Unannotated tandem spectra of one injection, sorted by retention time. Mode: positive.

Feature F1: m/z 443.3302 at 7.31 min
161.1193 | 6
209.1563 | 7
211.1928 | 7
233.0884 | 7
255.0934 | 5
259.0418 | 6
265.1860 | 6
287.1995 | 7
309.1993 | 5
380.3363 | 5
407.3267 | 7
423.3118 | 8
425.2846 | 9
425.3398 | 11
427.2616 | 8
441.3123 | 43
441.3708 | 10
443.3344 | 100

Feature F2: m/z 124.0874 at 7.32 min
124.0877 | 100
124.2245 | 5

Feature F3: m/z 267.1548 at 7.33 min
121.1092 | 81
224.0892 | 45
231.1440 | 36
249.1517 | 100
249.2331 | 59

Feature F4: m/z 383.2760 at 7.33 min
95.0871 | 20
147.0744 | 11
151.1421 | 17
159.1240 | 19
171.0931 | 19
193.1433 | 12
287.2381 | 14
293.2608 | 14
348.2614 | 12
359.2155 | 13
363.2514 | 9
365.2628 | 13
366.2564 | 13
367.3057 | 9
381.1152 | 33
381.2360 | 10
381.2805 | 9
383.2764 | 100

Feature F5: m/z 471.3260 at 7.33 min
154.1217 | 12
169.1037 | 12
176.1434 | 12
189.1146 | 16
193.1952 | 12
261.1120 | 32
262.1168 | 12
309.2099 | 14
329.3028 | 12
337.0950 | 15
409.3398 | 19
411.3287 | 15
453.3248 | 21
454.3381 | 24
469.2133 | 14
469.3476 | 16
469.3709 | 19
471.3306 | 100

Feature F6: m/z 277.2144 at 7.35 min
111.1185 | 31
251.2312 | 15
258.2332 | 23
277.2172 | 100

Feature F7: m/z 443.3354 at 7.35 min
81.0721 | 7
125.0977 | 5
173.1249 | 6
203.0983 | 5
215.1880 | 7
231.0933 | 5
233.0685 | 7
239.1506 | 5
299.2271 | 6
301.2072 | 5
327.2928 | 5
341.2228 | 5
389.1761 | 8
423.3192 | 5
424.3678 | 5
425.3397 | 6
441.3226 | 52
443.3339 | 100

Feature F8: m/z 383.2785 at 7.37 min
109.0645 | 72
109.1032 | 37
169.1546 | 43
173.1443 | 38
179.1818 | 53
181.1194 | 47
213.1745 | 45
229.1844 | 42
255.2175 | 57
261.2687 | 54
267.2109 | 62
283.2471 | 44
295.1628 | 48
338.1860 | 45
349.2429 | 39
367.3326 | 58
381.1396 | 100
381.3260 | 56

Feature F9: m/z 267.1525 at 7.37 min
107.0874 | 10
123.0201 | 2
231.1464 | 6
249.1020 | 14
249.1486 | 16
253.1312 | 6
267.1550 | 100

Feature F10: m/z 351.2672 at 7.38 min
98.9841 | 100
116.9991 | 9
151.0944 | 5
179.1325 | 11
205.1612 | 9
211.0984 | 13
212.1139 | 7
239.1408 | 8
262.2069 | 8
266.2542 | 9
280.1648 | 8
293.2845 | 10
310.2171 | 6
334.2942 | 7
336.2994 | 8
349.2004 | 7
349.2494 | 10
349.3091 | 9

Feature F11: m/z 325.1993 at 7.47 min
84.0891 | 71
123.0800 | 46
125.0947 | 68
137.0026 | 79
145.1187 | 100
185.1112 | 71
185.1548 | 87
193.1262 | 14
204.1655 | 53
241.2196 | 43
251.1822 | 61
281.1219 | 50
283.2653 | 85
323.2124 | 29
323.3070 | 91

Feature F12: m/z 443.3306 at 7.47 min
95.0874 | 24
137.1269 | 18
192.1851 | 11
202.1683 | 10
205.1809 | 12
217.1866 | 10
233.0739 | 34
299.2567 | 11
313.2585 | 15
315.0863 | 14
327.2722 | 12
381.3145 | 10
423.2836 | 10
423.3493 | 29
424.3214 | 21
441.3310 | 42
441.3736 | 39
443.3339 | 100

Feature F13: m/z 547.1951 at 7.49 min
97.0741 | 4
167.1093 | 4
175.0630 | 5
233.0843 | 20
233.1152 | 8
249.1076 | 5
336.7982 | 5
337.1021 | 100
338.0972 | 17
339.1042 | 5
347.1893 | 5
415.1673 | 5
447.1620 | 5
491.2706 | 6
508.3250 | 4
545.3455 | 14
545.4105 | 10

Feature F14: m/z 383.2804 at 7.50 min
100.0683 | 10
139.0557 | 8
177.1569 | 11
193.1593 | 12
239.2223 | 23
248.2323 | 10
347.2857 | 12
363.2581 | 10
364.3174 | 12
365.2719 | 10
369.3194 | 13
371.2839 | 7
381.0949 | 17
381.1190 | 26
381.2430 | 7
381.2948 | 13
381.3342 | 9
383.2782 | 100

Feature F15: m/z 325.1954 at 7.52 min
97.0583 | 20
181.0712 | 18
210.1340 | 13
212.0108 | 15
225.1016 | 8
241.0386 | 20
261.0324 | 5
265.2558 | 11
273.2703 | 15
279.2326 | 7
291.1775 | 11
305.2286 | 11
307.3031 | 15
323.2407 | 21
325.1965 | 100

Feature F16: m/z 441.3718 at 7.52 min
189.0641 | 32
193.1488 | 29
205.1939 | 53
220.1424 | 31
233.0746 | 100
233.1750 | 27
237.1443 | 34
245.2214 | 29
271.2091 | 29
283.2507 | 27
405.3657 | 52
406.3626 | 30
421.3445 | 42
423.3665 | 85
424.3639 | 50
425.3183 | 33
426.2606 | 29
439.2033 | 37

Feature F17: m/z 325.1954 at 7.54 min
183.1286 | 10
271.1441 | 8
290.2263 | 5
291.2471 | 10
307.2970 | 5
323.1464 | 15
325.1952 | 100

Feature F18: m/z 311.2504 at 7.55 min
129.0721 | 100
175.8316 | 41
206.2045 | 89
237.1938 | 100
289.2885 | 49

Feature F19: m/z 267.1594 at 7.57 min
123.1093 | 65
137.1294 | 69
171.1120 | 42
177.1671 | 100
181.1144 | 66
249.0872 | 56
249.1290 | 36
250.0981 | 69

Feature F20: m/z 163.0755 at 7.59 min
105.0330 | 43
163.0750 | 100

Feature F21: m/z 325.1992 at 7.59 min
173.9913 | 7
175.0016 | 11
181.1697 | 12
201.1277 | 5
209.1162 | 8
269.1224 | 11
279.1715 | 13
283.2537 | 6
289.1835 | 9
297.2122 | 7
305.1506 | 8
307.2216 | 9
323.1904 | 13
325.1958 | 100

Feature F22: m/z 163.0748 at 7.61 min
105.0225 | 22
105.0381 | 21
147.0793 | 12
163.0730 | 100

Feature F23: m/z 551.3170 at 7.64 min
165.0152 | 12
179.1289 | 16
187.1496 | 16
243.1173 | 14
256.1674 | 12
277.2098 | 14
296.2437 | 15
322.2504 | 12
337.0959 | 37
338.1141 | 14
340.1238 | 14
366.7147 | 12
371.0965 | 25
481.0870 | 14
537.9540 | 16
549.3387 | 13
549.4219 | 19
551.3104 | 100

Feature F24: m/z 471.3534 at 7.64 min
97.0930 | 49
159.0910 | 50
205.0653 | 46
216.9933 | 54
221.1477 | 49
237.1541 | 41
253.1867 | 45
257.1823 | 42
261.1100 | 70
264.2071 | 79
269.2320 | 49
293.1918 | 52
298.1540 | 59
393.3280 | 47
453.3319 | 94
454.3189 | 65
469.3343 | 100
469.3615 | 55

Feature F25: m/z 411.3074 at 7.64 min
96.9980 | 16
100.0706 | 19
121.0967 | 10
129.0742 | 13
149.1146 | 12
163.1085 | 12
182.1134 | 17
215.1828 | 12
227.1036 | 11
227.1346 | 12
227.1854 | 14
243.2050 | 12
247.1744 | 13
287.2131 | 11
391.3472 | 25
393.3439 | 20
409.3351 | 16
411.3047 | 100

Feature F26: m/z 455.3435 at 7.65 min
86.0776 | 13
111.0475 | 11
150.9788 | 11
181.1136 | 11
185.1202 | 11
223.9713 | 14
225.1715 | 16
259.2290 | 13
344.2244 | 14
359.2571 | 12
398.2710 | 11
399.3581 | 16
413.3029 | 11
419.3510 | 16
437.3779 | 13
440.3465 | 15
453.3458 | 35
455.3453 | 100

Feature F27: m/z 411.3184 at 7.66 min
123.1080 | 10
125.0580 | 12
179.1796 | 12
191.1768 | 9
203.1478 | 13
238.1731 | 11
239.1340 | 12
250.2207 | 13
261.2381 | 8
282.2375 | 10
323.2688 | 9
342.2170 | 15
370.2990 | 11
375.3367 | 14
394.3678 | 11
409.2600 | 13
409.3383 | 13
411.3127 | 100

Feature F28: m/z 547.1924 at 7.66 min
118.0995 | 7
233.0748 | 13
240.7587 | 6
251.1311 | 7
265.1445 | 10
283.1864 | 8
294.2201 | 7
325.1314 | 9
336.2567 | 9
337.0610 | 11
337.1044 | 100
338.0799 | 7
338.1216 | 10
339.1107 | 7
365.1407 | 6
544.4293 | 7
545.3332 | 10
545.3942 | 10

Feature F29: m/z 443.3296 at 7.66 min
133.0767 | 18
137.1308 | 15
139.1462 | 11
141.0516 | 12
189.0975 | 13
205.1891 | 18
219.1223 | 13
233.0826 | 16
241.1563 | 13
263.2419 | 11
275.1749 | 14
285.2663 | 27
313.1778 | 12
379.3544 | 13
401.2872 | 11
441.3231 | 60
441.3636 | 39
443.3349 | 100

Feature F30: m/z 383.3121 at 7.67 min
81.0488 | 3
97.0674 | 3
124.1264 | 4
143.0762 | 4
163.0930 | 3
229.1425 | 3
234.1287 | 2
239.2390 | 5
247.2421 | 3
283.0822 | 2
314.0866 | 3
341.2039 | 3
358.2027 | 2
366.2804 | 4
381.1287 | 3
381.2513 | 3
381.3211 | 7
383.3113 | 100

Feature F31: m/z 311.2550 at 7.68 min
149.0537 | 61
207.1102 | 71
211.1792 | 100
225.1536 | 95
231.0962 | 55
275.2603 | 64
293.2018 | 55
293.2574 | 71
309.1952 | 75
309.2531 | 29

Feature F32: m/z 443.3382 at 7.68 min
105.0708 | 16
139.0777 | 11
177.1742 | 11
189.1183 | 12
191.1741 | 14
214.1163 | 12
233.0516 | 11
233.0809 | 11
247.1681 | 13
255.2198 | 13
275.1947 | 12
409.3459 | 12
427.3276 | 11
427.3639 | 15
441.2665 | 18
441.3289 | 14
441.3638 | 16
443.3380 | 100

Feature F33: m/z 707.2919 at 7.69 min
337.1041 | 11
365.1383 | 100
366.1317 | 15
704.4666 | 5

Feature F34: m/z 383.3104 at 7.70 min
105.0384 | 14
136.1270 | 14
141.1058 | 13
148.0834 | 9
227.1727 | 10
257.1302 | 16
266.1609 | 15
270.0269 | 10
271.1056 | 9
313.1839 | 12
327.1622 | 11
339.3201 | 15
361.1312 | 10
367.3295 | 12
381.0836 | 10
381.1325 | 11
381.2117 | 10
383.3128 | 100

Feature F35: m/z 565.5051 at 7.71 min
97.1042 | 18
139.1128 | 15
195.1770 | 18
207.1335 | 40
208.1337 | 14
213.1857 | 11
247.2464 | 27
248.2499 | 14
265.2534 | 100
266.2621 | 22
283.2631 | 74
284.2632 | 22
298.1329 | 19
529.4943 | 14
530.4825 | 11
547.5192 | 17
563.3801 | 35
563.4386 | 11

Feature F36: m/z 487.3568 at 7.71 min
93.0528 | 7
96.0942 | 9
153.1104 | 6
163.0877 | 8
167.1090 | 14
187.1454 | 6
193.1177 | 7
199.1315 | 6
225.1179 | 9
251.1294 | 7
261.1261 | 7
289.1842 | 6
351.2980 | 9
443.2885 | 6
446.2615 | 7
485.1096 | 6
485.3182 | 10
487.3586 | 100

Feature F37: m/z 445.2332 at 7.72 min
97.0989 | 6
111.1222 | 11
207.2126 | 6
223.1728 | 9
252.2122 | 8
263.1820 | 8
287.1982 | 10
297.2674 | 7
315.0677 | 7
315.1102 | 10
355.2639 | 8
409.3463 | 7
425.3416 | 14
427.3529 | 10
428.2955 | 10
428.3589 | 7
442.2829 | 7
443.3367 | 100

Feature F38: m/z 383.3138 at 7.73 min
117.1162 | 19
125.1137 | 50
135.0969 | 45
149.0614 | 34
174.0588 | 45
175.0989 | 36
197.1292 | 31
223.1374 | 41
235.1244 | 50
337.2973 | 40
338.3456 | 100
339.3329 | 30
342.1838 | 32
365.1217 | 13
381.1113 | 34

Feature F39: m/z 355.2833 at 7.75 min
85.1029 | 6
94.0741 | 4
99.0550 | 10
121.0623 | 7
182.1444 | 5
224.0655 | 4
225.2281 | 6
246.2234 | 4
282.7846 | 5
313.2904 | 5
331.2526 | 17
331.3020 | 6
332.2997 | 9
336.2826 | 4
337.2480 | 6
350.3166 | 4
353.2842 | 9
355.2799 | 100

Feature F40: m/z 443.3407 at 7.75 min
111.0115 | 10
123.0790 | 9
137.1372 | 11
157.0798 | 12
205.1245 | 11
233.0779 | 17
241.1548 | 12
273.2617 | 10
285.2433 | 10
301.2314 | 14
371.3356 | 9
391.3365 | 17
401.2231 | 9
423.3710 | 12
425.3489 | 14
427.3667 | 26
441.3360 | 15
443.3352 | 100

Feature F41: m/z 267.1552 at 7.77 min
95.0849 | 12
123.1139 | 15
184.0959 | 12
249.1533 | 23
265.1387 | 13
267.1517 | 100

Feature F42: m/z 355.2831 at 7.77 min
97.0774 | 30
100.0607 | 55
113.0799 | 67
121.0737 | 94
161.1326 | 40
180.1528 | 97
181.1453 | 66
213.1769 | 67
295.7485 | 100
313.2716 | 54
319.3108 | 72
331.2839 | 60
331.3053 | 57
337.2567 | 54
353.1807 | 91
353.2751 | 93

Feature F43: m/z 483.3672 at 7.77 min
98.1064 | 58
189.1156 | 69
209.1882 | 59
227.1001 | 63
240.1755 | 59
267.1543 | 61
271.1480 | 65
282.1805 | 100
313.2143 | 64
327.2657 | 86
373.3669 | 60
381.3546 | 61
443.0766 | 74
445.3591 | 65
466.3912 | 94
480.3592 | 61
481.3446 | 86
481.3706 | 91

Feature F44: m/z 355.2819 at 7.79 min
146.1008 | 62
149.1163 | 35
159.0754 | 64
219.2139 | 56
245.2141 | 41
249.2246 | 38
275.2510 | 42
301.2849 | 42
315.2957 | 35
319.2927 | 39
331.2376 | 36
331.3057 | 100
332.2369 | 42
333.3087 | 40
337.2655 | 38
349.3055 | 68
353.1991 | 41
353.2686 | 62

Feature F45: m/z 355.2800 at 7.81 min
95.0212 | 7
97.0511 | 8
113.0790 | 9
161.1315 | 5
212.7860 | 6
230.0733 | 13
230.1255 | 8
245.2002 | 5
299.1445 | 7
311.2459 | 6
314.2712 | 7
331.2940 | 12
332.2581 | 7
332.3059 | 12
335.2974 | 8
353.1925 | 11
353.2668 | 6
355.2796 | 100

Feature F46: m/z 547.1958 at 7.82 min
113.0820 | 7
115.1132 | 7
123.1228 | 7
168.0616 | 9
175.1325 | 8
177.0982 | 9
205.1235 | 7
233.0770 | 42
234.0784 | 7
262.1143 | 7
269.0713 | 9
325.0991 | 7
337.1042 | 100
338.1180 | 19
509.0092 | 8
545.3011 | 7
545.3561 | 12
545.4024 | 7

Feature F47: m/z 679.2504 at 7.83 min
337.1035 | 50
338.1052 | 8
365.1355 | 100
366.1375 | 18

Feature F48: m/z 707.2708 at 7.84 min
337.0907 | 4
365.0395 | 11
365.1368 | 100
366.0919 | 6
366.1361 | 27
367.1401 | 7
704.4940 | 5
705.3727 | 6
705.4400 | 4
705.5205 | 21

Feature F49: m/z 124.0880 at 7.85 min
107.0537 | 16
124.0855 | 100

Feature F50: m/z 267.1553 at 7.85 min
111.1155 | 8
115.1114 | 7
191.0764 | 3
248.2436 | 7
249.0808 | 3
249.1446 | 9
250.1512 | 6
267.1538 | 100

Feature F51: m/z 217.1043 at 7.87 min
181.1314 | 100

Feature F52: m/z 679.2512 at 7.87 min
337.1019 | 49
338.1111 | 11
365.1364 | 100
366.1407 | 25
367.1403 | 4

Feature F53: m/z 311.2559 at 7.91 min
81.0686 | 22
107.0825 | 17
145.1036 | 12
181.1077 | 19
242.2516 | 14
251.1967 | 14
271.2597 | 19
275.2050 | 10
311.2534 | 100

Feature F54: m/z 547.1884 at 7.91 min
106.0405 | 7
233.0786 | 18
234.0715 | 7
255.1842 | 6
285.2142 | 7
294.2215 | 6
327.2007 | 7
337.0535 | 12
337.1059 | 100
337.9988 | 6
338.0321 | 7
338.0746 | 6
338.0986 | 9
338.1248 | 9
385.3149 | 8
479.3558 | 6
484.3851 | 6
545.3950 | 17

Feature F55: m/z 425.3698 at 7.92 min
95.0814 | 26
135.1084 | 18
137.1233 | 18
149.1378 | 15
169.0547 | 17
173.1275 | 18
175.1402 | 25
177.1703 | 21
180.9907 | 23
191.1747 | 25
203.1170 | 17
203.1851 | 16
219.1767 | 15
229.1925 | 20
407.3766 | 40
423.2305 | 18
423.2569 | 18
425.3696 | 100

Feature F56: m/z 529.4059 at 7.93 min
95.0797 | 8
151.1120 | 10
152.1081 | 6
173.1012 | 8
187.1231 | 6
187.1474 | 8
190.1708 | 7
201.1655 | 15
233.1920 | 8
241.2061 | 6
269.2293 | 8
297.2350 | 7
329.2183 | 9
329.2492 | 8
449.3283 | 7
467.3535 | 12
526.3893 | 7
529.4041 | 100

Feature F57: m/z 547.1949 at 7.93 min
95.0863 | 13
102.0525 | 7
174.1344 | 10
177.1069 | 17
233.0475 | 7
251.0570 | 9
251.1355 | 7
255.2038 | 9
265.1374 | 9
309.1492 | 7
337.0468 | 21
337.1039 | 100
338.1057 | 12
349.2303 | 7
490.3448 | 7
513.3185 | 7
544.4213 | 7
545.3891 | 15

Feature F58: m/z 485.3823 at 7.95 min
80.9462 | 3
97.1011 | 4
159.1300 | 5
189.1582 | 5
215.1407 | 6
227.1553 | 5
244.1587 | 4
263.1813 | 4
265.2454 | 5
268.1011 | 6
327.3072 | 6
337.2451 | 6
375.1725 | 4
445.2902 | 4
451.3805 | 5
483.3088 | 3
483.3503 | 8
485.3799 | 100

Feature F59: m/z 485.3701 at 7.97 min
126.1023 | 23
163.1156 | 45
178.1644 | 21
193.1254 | 74
199.1193 | 100
234.0693 | 31
288.1956 | 29
414.2274 | 28
428.3276 | 27
443.3030 | 25
446.3197 | 33
448.7433 | 23
465.3988 | 44
479.3168 | 26
482.3875 | 26
483.2410 | 40
483.3138 | 75
483.3442 | 73

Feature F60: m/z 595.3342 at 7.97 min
99.0901 | 44
107.0766 | 46
235.1333 | 41
243.2200 | 46
251.1275 | 49
261.1371 | 39
283.2425 | 46
310.3310 | 58
322.2555 | 38
331.2893 | 34
351.1475 | 44
366.3594 | 39
389.1281 | 50
425.3071 | 46
577.3971 | 38
593.3192 | 100
593.3970 | 55
593.4960 | 39

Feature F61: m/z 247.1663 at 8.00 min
124.0421 | 12
124.0612 | 20
124.0871 | 100
125.0844 | 10
165.0842 | 14
166.1019 | 11
189.0765 | 10
191.0726 | 8
193.1086 | 5
206.1487 | 8
247.1633 | 56

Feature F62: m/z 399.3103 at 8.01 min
189.1405 | 6
231.0735 | 6
247.2052 | 5
249.0309 | 6
261.1175 | 5
267.1656 | 6
379.2451 | 4
381.3198 | 5
383.1772 | 6
384.3282 | 7
397.1694 | 7
397.2808 | 14
397.3289 | 100
397.3695 | 6
399.3054 | 45

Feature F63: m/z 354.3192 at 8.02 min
85.0496 | 32
117.0737 | 35
158.9718 | 20
163.1194 | 25
180.1846 | 20
220.1304 | 16
222.0466 | 31
236.1254 | 27
248.2233 | 24
280.2264 | 17
313.2984 | 16
325.0442 | 15
331.3029 | 100
335.1639 | 23
349.1952 | 29
351.3678 | 27
352.2462 | 36

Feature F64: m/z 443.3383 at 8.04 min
105.0609 | 59
163.0799 | 75
167.1028 | 41
180.1067 | 61
205.1256 | 43
221.2081 | 63
223.1514 | 45
230.1345 | 41
233.0843 | 89
233.2196 | 47
315.0948 | 58
389.0860 | 64
398.3374 | 50
425.3285 | 79
425.3632 | 52
441.3150 | 81
441.3652 | 100
441.4131 | 46

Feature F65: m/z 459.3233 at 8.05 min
121.1048 | 1
192.9760 | 1
205.0860 | 1
205.1984 | 1
219.2000 | 1
235.1544 | 1
241.1565 | 1
263.0706 | 1
275.2684 | 1
283.1784 | 1
309.1496 | 1
389.1745 | 1
396.3325 | 1
423.3629 | 1
429.2968 | 1
444.2641 | 1
457.2781 | 1
459.3228 | 100

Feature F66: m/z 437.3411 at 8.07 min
159.0837 | 2
173.1384 | 3
179.1445 | 2
185.1051 | 2
223.1639 | 5
241.1988 | 2
253.1866 | 3
299.1771 | 3
373.3090 | 2
376.3025 | 3
410.3159 | 3
419.3374 | 5
420.3636 | 3
421.2649 | 2
421.3246 | 3
435.2494 | 4
435.3059 | 5
437.3391 | 100

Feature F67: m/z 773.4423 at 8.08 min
337.1039 | 34
338.0984 | 8
459.3246 | 100
460.2603 | 5
460.3227 | 42
461.3303 | 9
770.5850 | 4
771.3666 | 4

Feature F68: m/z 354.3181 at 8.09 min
222.0575 | 33
234.1969 | 48
313.3000 | 62
326.3262 | 26
331.2628 | 68
331.3027 | 100
332.3233 | 65
354.3215 | 96

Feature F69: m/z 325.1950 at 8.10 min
189.1290 | 9
247.2465 | 6
256.2642 | 9
323.0132 | 5
323.1728 | 16
325.1985 | 100

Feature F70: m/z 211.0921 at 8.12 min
105.0352 | 23
149.0364 | 28
149.0624 | 100
193.1181 | 21

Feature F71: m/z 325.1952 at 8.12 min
127.1106 | 14
129.9883 | 26
139.0784 | 21
147.0833 | 19
214.1929 | 8
225.0921 | 21
263.1982 | 17
268.1608 | 13
269.1288 | 16
284.2756 | 18
322.9532 | 9
323.1794 | 15
323.2719 | 23
325.1988 | 100

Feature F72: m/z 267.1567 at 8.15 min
85.1025 | 14
111.1204 | 16
128.0967 | 10
249.1462 | 19
249.2479 | 8
251.1285 | 7
257.1730 | 6
267.1528 | 100

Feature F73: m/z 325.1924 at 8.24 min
154.9755 | 10
161.1327 | 11
169.1050 | 12
285.2816 | 8
323.1866 | 15
325.1929 | 100

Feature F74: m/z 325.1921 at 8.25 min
123.1248 | 94
201.1410 | 64
225.1480 | 48
256.1622 | 41
256.2690 | 100
269.1481 | 93
307.1898 | 91
313.0967 | 26
323.1442 | 32
323.1784 | 62

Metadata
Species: Homo sapiens
Instrument: maXis
Treatment: decomposition of donor body outdoors
Material: skin swab
Extract: 80% methanol
Method: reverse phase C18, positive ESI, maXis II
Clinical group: deceased
Dataset: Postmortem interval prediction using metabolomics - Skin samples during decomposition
